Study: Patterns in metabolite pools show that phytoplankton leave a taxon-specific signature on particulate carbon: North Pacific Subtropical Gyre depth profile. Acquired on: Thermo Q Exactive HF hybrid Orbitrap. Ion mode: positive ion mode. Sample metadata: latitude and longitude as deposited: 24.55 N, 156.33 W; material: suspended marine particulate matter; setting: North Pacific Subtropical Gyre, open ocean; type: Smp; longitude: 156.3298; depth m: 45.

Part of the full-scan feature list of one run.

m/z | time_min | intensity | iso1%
223.064 | 0.77 | 1.6e5 | -
426.763 | 0.77 | 1.6e5 | -
304.829 | 0.77 | 1.5e5 | -
346.810 | 0.77 | 1.5e5 | -
292.846 | 0.77 | 1.4e5 | -
438.729 | 0.77 | 1.2e5 | -
222.879 | 0.78 | 6.1e5 | -
189.124 | 0.78 | 3.6e5 | -
234.827 | 0.78 | 3.4e5 | -
374.736 | 0.78 | 3.1e5 | -
362.770 | 0.78 | 3.0e5 | -
198.965 | 0.78 | 2.9e5 | -
114.041 | 0.78 | 2.5e5 | -
287.897 | 0.78 | 2.3e5 | -
336.860 | 0.78 | 2.2e5 | -
338.797 | 0.78 | 2.0e5 | -
224.876 | 0.78 | 2.0e5 | -
370.742 | 0.78 | 1.9e5 | -
273.856 | 0.78 | 1.8e5 | -
277.850 | 0.78 | 1.6e5 | -
406.766 | 0.78 | 1.6e5 | -
304.914 | 0.78 | 1.5e5 | -
398.753 | 0.78 | 1.4e5 | -
338.778 | 0.78 | 1.3e5 | -
233.872 | 0.78 | 1.3e5 | -
227.923 | 0.78 | 1.3e5 | -
219.892 | 0.78 | 1.3e5 | -
318.774 | 0.78 | 1.1e5 | -
338.857 | 0.78 | 1.1e5 | -
152.141 | 0.78 | 5.0e5 | -
292.785 | 0.78 | 4.8e5 | -
260.936 | 0.78 | 4.7e5 | -
350.744 | 0.78 | 3.5e5 | -
280.838 | 0.78 | 3.3e5 | -
217.895 | 0.78 | 3.1e5 | -
268.872 | 0.78 | 3.1e5 | -
352.741 | 0.78 | 3.0e5 | -
275.853 | 0.78 | 3.0e5 | -
148.043 | 0.78 | 2.9e5 | -
166.054 | 0.78 | 2.8e5 | -
262.933 | 0.78 | 2.8e5 | -
282.835 | 0.78 | 2.7e5 | -
248.953 | 0.78 | 2.6e5 | -
420.729 | 0.78 | 2.6e5 | -
430.698 | 0.78 | 2.3e5 | -
200.963 | 0.78 | 2.2e5 | -
418.732 | 0.78 | 2.1e5 | -
232.830 | 0.78 | 2.1e5 | -
348.807 | 0.78 | 2.0e5 | -
219.134 | 0.78 | 1.9e5 | -
340.794 | 0.78 | 1.8e5 | -
153.077 | 0.78 | 1.8e5 | -
288.851 | 0.78 | 1.8e5 | -
476.691 | 0.78 | 1.7e5 | -
432.695 | 0.78 | 1.7e5 | -
191.054 | 0.78 | 1.7e5 | -
321.846 | 0.78 | 1.7e5 | -
354.738 | 0.78 | 1.6e5 | -
246.145 | 0.78 | 1.5e5 | -
231.875 | 0.78 | 1.5e5 | -
478.688 | 0.78 | 1.5e5 | -
173.916 | 0.78 | 1.4e5 | -
248.807 | 0.78 | 1.4e5 | -
302.917 | 0.78 | 1.4e5 | -
498.685 | 0.78 | 1.4e5 | -
490.653 | 0.78 | 1.3e5 | -
194.879 | 0.78 | 1.3e5 | -
180.895 | 0.78 | 1.2e5 | -
396.737 | 0.78 | 1.1e5 | -
376.733 | 0.78 | 1.1e5 | -
214.943 | 0.78 | 9.9e4 | -
168.565 | 0.79 | 4.8e5 | -
294.782 | 0.79 | 3.7e5 | -
372.739 | 0.79 | 3.3e5 | -
215.897 | 0.79 | 2.8e5 | -
290.788 | 0.79 | 2.8e5 | -
91.045 | 0.79 | 2.3e5 | -
176.868 | 0.79 | 2.1e5 | -
410.700 | 0.79 | 2.0e5 | -
348.747 | 0.79 | 2.0e5 | -
408.703 | 0.79 | 2.0e5 | -
174.871 | 0.79 | 1.9e5 | -
163.045 | 0.79 | 1.8e5 | -
178.030 | 0.79 | 1.6e5 | -
186.028 | 0.79 | 1.6e5 | -
296.780 | 0.79 | 1.4e5 | -
308.763 | 0.79 | 1.4e5 | -
250.804 | 0.79 | 1.4e5 | -
270.870 | 0.79 | 1.3e5 | -
177.946 | 0.79 | 1.1e5 | -
264.048 | 0.79 | 1.1e5 | -
326.831 | 0.79 | 1.1e5 | -
468.659 | 0.79 | 1.0e5 | -
192.846 | 0.79 | 9.7e4 | -
176.033 | 0.79 | 3.7e5 | -
231.971 | 0.79 | 3.2e5 | -
145.035 | 0.79 | 2.5e5 | -
357.166 | 0.79 | 2.3e5 | -
111.559 | 0.79 | 2.2e5 | -
233.968 | 0.79 | 2.0e5 | -
